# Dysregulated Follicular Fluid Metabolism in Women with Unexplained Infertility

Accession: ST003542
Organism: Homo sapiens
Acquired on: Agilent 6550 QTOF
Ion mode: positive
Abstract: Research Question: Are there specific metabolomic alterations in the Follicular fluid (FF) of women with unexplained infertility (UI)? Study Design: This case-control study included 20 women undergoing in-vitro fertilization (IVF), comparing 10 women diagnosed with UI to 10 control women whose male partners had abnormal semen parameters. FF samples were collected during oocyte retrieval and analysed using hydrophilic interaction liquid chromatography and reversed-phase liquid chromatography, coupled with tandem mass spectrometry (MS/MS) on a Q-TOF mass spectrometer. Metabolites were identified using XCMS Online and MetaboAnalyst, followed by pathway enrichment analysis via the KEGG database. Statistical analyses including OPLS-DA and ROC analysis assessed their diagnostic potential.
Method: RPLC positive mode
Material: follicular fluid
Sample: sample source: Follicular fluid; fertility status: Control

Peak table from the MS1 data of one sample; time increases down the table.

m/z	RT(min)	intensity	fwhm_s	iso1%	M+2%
237.2176	7.90	4.5e3	27	-	-
471.2537	7.90	4.3e3	27	-	-
434.2566	7.90	4.0e3	38	-	-
363.2450	7.90	3.1e3	27	-	-
401.0746	7.90	2.9e3	66	-	-
548.3339	7.96	1.6e4	31	30	-
457.3219	7.96	1.6e4	56	-	-
453.2921	7.96	1.0e4	75	-	-
452.3105	7.96	1.0e4	23	-	-
469.2449	7.96	8.6e3	40	-	-
436.2658	7.96	7.4e3	41	-	-
459.2654	7.96	6.8e3	44	-	-
341.3104	7.96	5.8e3	20	-	-
535.2150	7.96	5.7e3	22	-	-
473.2578	7.96	5.0e3	37	-	-
525.2635	7.96	4.6e3	24	-	-
448.2209	7.96	4.4e3	26	-	-
301.2470	7.96	4.1e3	22	-	-
118.0648	7.96	3.9e3	37	-	-
267.1703	7.96	3.6e3	26	-	-
410.2498	7.96	3.4e3	33	-	-
361.2865	7.96	3.3e3	59	-	-
346.3262	8.01	1.4e4	37	-	-
492.2577	8.01	1.2e4	34	-	-
457.2695	8.01	1.1e4	34	-	-
580.2728	8.01	7.2e3	31	-	-
480.3435	8.01	6.8e3	46	-	-
393.2679	8.01	6.3e3	23	-	-
488.2951	8.01	5.6e3	27	-	-
478.2306	8.01	5.4e3	34	-	-
333.1997	8.01	4.6e3	79	-	-
433.1748	8.01	4.5e3	17	-	-
215.1394	8.01	4.1e3	88	-	-
386.2029	8.01	3.8e3	20	-	-
455.2222	8.01	3.7e3	47	-	-
467.2771	8.01	3.6e3	50	-	-
221.1140	8.01	3.4e3	16	-	-
469.1813	8.01	3.0e3	17	-	-
424.3562	8.06	1.5e4	26	29	-
523.2453	8.06	1.3e4	29	-	-
